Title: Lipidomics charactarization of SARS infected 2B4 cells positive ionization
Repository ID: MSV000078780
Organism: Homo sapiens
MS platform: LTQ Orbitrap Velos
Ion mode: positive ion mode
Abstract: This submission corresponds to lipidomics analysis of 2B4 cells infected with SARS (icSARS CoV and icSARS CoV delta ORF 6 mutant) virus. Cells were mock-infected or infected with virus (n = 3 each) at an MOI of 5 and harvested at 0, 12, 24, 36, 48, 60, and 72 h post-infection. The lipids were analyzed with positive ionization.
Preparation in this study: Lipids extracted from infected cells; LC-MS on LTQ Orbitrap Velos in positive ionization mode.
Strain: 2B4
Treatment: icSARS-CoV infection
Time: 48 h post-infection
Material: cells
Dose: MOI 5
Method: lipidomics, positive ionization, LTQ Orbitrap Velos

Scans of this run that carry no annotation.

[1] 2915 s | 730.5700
m/e: 184.0182 339.2840 340.2829 341.2880 390.2869 391.2798 392.2836 561.6683 589.5927 712.6138
Abund: 12 15 23 14 62 100 64 1 30 26

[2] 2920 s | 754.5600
m/e: 361.2937 362.2919 363.2855 365.2762 392.3242 393.3137 394.3106 613.6198 695.5128 736.6276
Abund: 16 28 18 4 63 100 58 32 4 31

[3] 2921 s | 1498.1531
m/e: 704.6179 734.7404 735.8346 736.8027 749.6973 761.5978 762.6873 766.6630 790.7239 1480.8053
Abund: 46 44 100 68 73 46 57 78 50 50

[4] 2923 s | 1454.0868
m/e: 707.8945 720.7373 721.6141 722.6781 734.5812 735.5927 747.9366 748.7534 761.7061 917.9261
Abund: 12 100 22 12 85 14 10 21 8 9

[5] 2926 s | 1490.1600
m/e: 718.7112 720.6869 744.6014 745.6594 746.6415 758.6615 760.7246 770.6616 772.6611 1431.0605
Abund: 8 25 60 9 100 16 16 29 22 9

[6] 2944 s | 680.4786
m/e: 184.0295 341.2440 537.5244 538.6433 539.6135 567.2558 623.5049 624.4995 662.4651 663.5986
Abund: 9 10 8 11 56 7 18 100 64 24

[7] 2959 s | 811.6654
m/e: 184.0061 184.9135 606.6494 626.6412 627.5769 628.5837 751.5897 752.5760 753.5663 793.7298
Abund: 89 3 1 2 17 18 100 89 2 17

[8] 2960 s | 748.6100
m/e: 184.0502 185.0392 186.0516 364.2524 385.2734 390.2859 607.6699 730.5515
Abund: 100 26 9 27 11 2 2 5

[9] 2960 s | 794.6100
m/e: 184.0288 185.0264 508.4572 526.3846 611.5748 639.6976 652.7515 653.6119 734.5135 735.6002
Abund: 100 3 1 5 2 3 2 94 2 40

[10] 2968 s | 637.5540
m/e: 213.0990 289.3144 305.3564 307.2747 311.2853 563.5513 581.3084 582.2682 619.5784 628.9634
Abund: 4 5 6 100 9 4 25 5 26 5

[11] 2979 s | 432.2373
m/e: 320.8831 321.9656 322.9658 342.1091 344.1145 375.2810 414.0614 415.2710 416.1602 424.2021
Abund: 64 20 41 10 16 10 81 100 11 10

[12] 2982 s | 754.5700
m/e: 361.2872 362.2833 363.2874 390.3085 392.3287 393.3215 394.3033 418.3448 613.5964 736.6224
Abund: 6 10 7 4 22 35 19 5 100 12

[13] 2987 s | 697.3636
m/e: 209.1866 223.1509 305.2901 323.3086 324.1117 340.0001 641.5887 678.6667 680.2994
Abund: 1 1 19 100 1 25 3 2 74

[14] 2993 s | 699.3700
m/e: 305.3546 306.3096 323.3326 324.3372 325.3463 340.1131 341.0861 342.0175 681.6479 682.3947
Abund: 15 5 77 37 46 12 10 14 27 100

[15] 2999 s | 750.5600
m/e: 184.0274 359.2702 361.2660 364.2618 387.2875 390.2791 392.2960 609.5640 707.5735 732.5943
Abund: 6 10 15 100 48 60 36 16 42 28

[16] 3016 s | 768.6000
m/e: 184.0341 341.3086 379.2826 407.3026 627.5785 628.3532 709.5842 725.5747
Abund: 21 2 1 1 100 4 8 10

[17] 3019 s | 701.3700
m/e: 184.0262 323.3525 324.3426 325.3150 326.3333 341.9928 364.2652 365.2521 645.5397 684.2189
Abund: 9 23 36 63 9 17 19 12 18 100

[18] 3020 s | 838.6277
m/e: 184.0172 185.1148 526.3984 652.5824 653.6066 654.6075 702.4622 707.6119 778.6336 779.5854
Abund: 97 3 2 2 100 4 2 2 11 7

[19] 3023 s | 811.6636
m/e: 184.0239 184.9402 626.6481 627.6193 628.6452 656.6248 751.5953 752.6002 753.6006 793.7230
Abund: 100 5 2 8 11 4 47 59 2 20

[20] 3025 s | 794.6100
m/e: 184.0282 185.0217 508.2949 526.3601 639.6608 653.6075 654.3998 734.6254 735.5961 751.6199
Abund: 100 3 2 5 5 78 3 2 13 16

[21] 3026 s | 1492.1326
m/e: 605.6335 720.7079 732.5884 734.5710 746.6572 747.6295 758.6857 760.7192 772.6644 774.7442
Abund: 22 12 68 16 100 9 14 93 10 14

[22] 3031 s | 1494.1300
m/e: 706.6470 732.6587 734.6069 746.6851 747.7176 748.7294 760.7396 762.7319 788.7759 1435.2567
Abund: 25 27 99 28 26 25 100 29 30 21

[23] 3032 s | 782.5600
m/e: 184.0289 599.5875 613.7026 627.6063 639.6235 640.6390 641.6508 722.6134 723.5641 724.4925
Abund: 54 16 3 9 5 10 65 4 100 3

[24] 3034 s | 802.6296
m/e: 184.0158 185.0261 198.0541 418.2975 603.5650 617.6392 661.6606 759.5889 760.6568 784.6739
Abund: 100 5 3 12 7 4 6 22 3 3

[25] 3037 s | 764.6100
m/e: 104.1070 124.9997 184.0731 185.0768 186.0775 264.2677
Abund: 1 5 100 23 12 1

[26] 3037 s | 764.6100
m/e: 184.0328 185.0273 186.0325 186.9868 378.2955 387.3161 584.6539 623.5842 721.6454 746.5705
Abund: 100 26 12 1 6 3 2 13 2 2

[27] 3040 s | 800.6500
m/e: 184.0224 184.9780 185.9878 659.5895 677.5741 741.6257 757.5822
Abund: 100 19 4 4 1 2 16

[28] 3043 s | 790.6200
m/e: 184.0411 185.0346 186.0367 385.2945 406.3351 605.6059 610.7005 649.5818 747.6583 772.6450
Abund: 100 23 9 3 8 39 3 8 2 2

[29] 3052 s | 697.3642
m/e: 193.2260 209.2521 305.3040 323.3125 340.0987 680.2980 680.9118
Abund: 1 1 16 100 27 69 1

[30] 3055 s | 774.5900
m/e: 184.0461 185.0203 186.0039 385.2802 390.3049 605.7040 632.6835 633.6236 731.5735 756.6796
Abund: 100 10 2 5 11 4 3 31 10 2

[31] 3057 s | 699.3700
m/e: 209.2240 305.3256 306.3202 323.3756 324.3276 325.3252 339.9880 341.0239 342.0263 682.2843
Abund: 3 12 5 83 31 38 10 3 10 100

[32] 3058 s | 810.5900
m/e: 184.0341 185.0038 537.5215 625.5884 627.5834 655.6225 669.6265 750.7031 751.6064 752.5947
Abund: 78 4 3 9 20 4 7 16 100 2

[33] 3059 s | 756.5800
m/e: 95.0856 146.9818 184.0732 295.3194 363.2891 364.2922 365.2955 392.2932 393.2955 394.2986
Abund: 7 8 100 6 23 42 24 8 10 6

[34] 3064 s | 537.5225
m/e: 155.1481 225.2394 239.2001 263.2365 281.2471 282.0695 297.2898 504.1533 520.1166 521.1418
Abund: 12 32 15 18 82 14 21 29 100 17

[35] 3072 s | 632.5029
m/e: 265.2727 293.2657 347.2725 447.1986 503.2404 559.4377 577.5109 613.7291 614.7361 615.5516
Abund: 30 27 17 35 100 31 18 19 51 51

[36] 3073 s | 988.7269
m/e: 603.6133 605.7316 646.8308 718.1013 774.8397 953.8171 958.3936 970.2401 970.9351 971.9597
Abund: 21 12 41 14 16 13 18 12 100 31

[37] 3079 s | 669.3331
m/e: 283.2373 295.2802 311.2552 339.9951 595.4444 612.5496 613.5117 650.6835 651.6875 652.3849
Abund: 18 98 18 28 15 19 100 18 81 70

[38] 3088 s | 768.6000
m/e: 184.0237 390.2800 406.3348 407.3205 408.3102 613.6174 627.5766 628.3124 709.5876 725.5646
Abund: 21 2 3 3 2 1 100 4 11 7

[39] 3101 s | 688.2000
m/e: 149.0446 221.0843 227.0391 343.0145 357.0670 359.0308 360.0284 361.0254 362.0252 363.0234
Abund: 36 24 21 46 43 30 31 100 40 38

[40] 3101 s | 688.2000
m/e: 343.0133 356.0726 357.0642 358.0601 359.0545 429.1405 430.1167 431.1201 432.1000 433.1045
Abund: 18 7 20 10 12 14 26 100 55 83

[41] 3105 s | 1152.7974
m/e: 569.4486 630.7752 648.7858 666.6691 667.4951 828.7778 972.8821 990.6956 1135.0452 1143.1478
Abund: 1 2 23 100 6 14 1 20 4 2

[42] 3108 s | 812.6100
m/e: 183.9919 184.9961 207.9088 605.5569 627.5592 628.5565 725.5475 752.5911 753.5770 794.7106
Abund: 62 5 3 3 100 6 3 31 15 3

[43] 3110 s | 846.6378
m/e: 184.0211 547.5177 550.4205 575.5979 661.6916 705.6442 786.6541 787.6393 788.6575 828.7621
Abund: 43 3 8 4 100 19 10 63 10 4

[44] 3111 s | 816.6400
m/e: 184.0340 185.0083 186.0280 605.6206 631.6434 675.5406 757.6218 758.7172 773.6959 798.7642
Abund: 100 23 6 7 61 6 36 4 8 5

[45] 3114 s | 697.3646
m/e: 165.2166 209.2604 305.3257 311.2970 323.3183 340.0472 573.6542 641.5607 678.5133 680.3021
Abund: 1 1 22 1 100 24 3 10 2 75

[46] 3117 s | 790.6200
m/e: 184.0468 185.0470 186.0574 406.3356 605.6249 606.8163 649.5632 731.6368 747.5095 790.6293
Abund: 33 8 3 2 100 1 12 2 1 1

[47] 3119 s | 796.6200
m/e: 184.0291 185.0268 523.5013 613.5926 654.7864 655.6108 656.3582 735.6630 736.5905 737.5813
Abund: 62 3 1 1 2 100 4 2 21 15

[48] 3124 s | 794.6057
m/e: 184.0339 184.9073 526.3622 611.6065 614.6719 639.6191 653.6274 735.5938 736.3201 751.5991
Abund: 52 2 2 3 3 4 50 100 4 2

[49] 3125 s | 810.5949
m/e: 184.0556 537.5449 625.5991 627.5937 648.7011 655.6260 669.6545 750.6025 751.5929 752.5234
Abund: 68 3 12 17 5 9 20 14 100 4

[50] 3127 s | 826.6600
m/e: 184.0067 185.0112 185.9953 627.5784 664.7496 685.6310 766.6891 767.5893 783.6434 808.7734
Abund: 100 20 4 33 3 4 5 9 3 2

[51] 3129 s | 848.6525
m/e: 184.0799 526.4232 549.5636 575.6516 577.5875 663.6823 707.6676 708.3110 788.6793 789.6628
Abund: 100 2 3 2 4 6 58 3 18 6

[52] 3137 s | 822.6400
m/e: 184.0165 184.9134 549.5281 551.5914 554.4261 637.7237 639.5780 681.6525 762.6689 763.6324
Abund: 100 6 3 4 5 2 3 85 9 28

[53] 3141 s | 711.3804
m/e: 319.3367 337.3441 339.9727 564.6774 575.5840 586.6002 599.5491 655.5004 692.8480 694.3050
Abund: 17 100 22 2 2 3 2 16 4 58

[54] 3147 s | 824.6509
m/e: 184.0285 184.9704 551.5835 625.6034 639.6794 641.5350 683.7452 764.6873 765.5859 807.5010
Abund: 100 4 2 2 2 2 30 5 10 2

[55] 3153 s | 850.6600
m/e: 183.9941 184.9848 185.9918 551.5412 577.5290 651.5955 667.6415 708.6843 709.6545 791.6253
Abund: 100 10 1 3 4 4 1 2 11 2

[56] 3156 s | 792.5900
m/e: 183.9896 185.0296 387.2776 406.2986 605.5549 606.6212 607.5958 651.5560 733.5425 774.6024
Abund: 50 3 5 13 4 5 34 100 9 3

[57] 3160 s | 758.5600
m/e: 184.0285 368.3552 390.3145 391.3120 392.3786 419.3417 420.3698 596.6778 617.6308 740.6949
Abund: 100 5 12 18 9 7 7 17 8 8

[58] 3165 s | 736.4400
m/e: 146.9818 184.0732 185.0767 186.0782 294.3153 295.3157 313.7297 349.3148 543.3951 635.1098
Abund: 11 100 28 8 36 3 2 2 2 2

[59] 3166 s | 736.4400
m/e: 184.0366 185.0356 321.9800 361.3788 362.3878 379.3907 380.3788 611.5767 612.6051 719.3190
Abund: 100 21 17 11 27 30 84 14 10 49

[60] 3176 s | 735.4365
m/e: 184.0540 185.0630 321.9825 361.3845 379.3758 396.4791 611.6532 717.1249 718.4020
Abund: 36 5 22 35 100 1 1 1 38
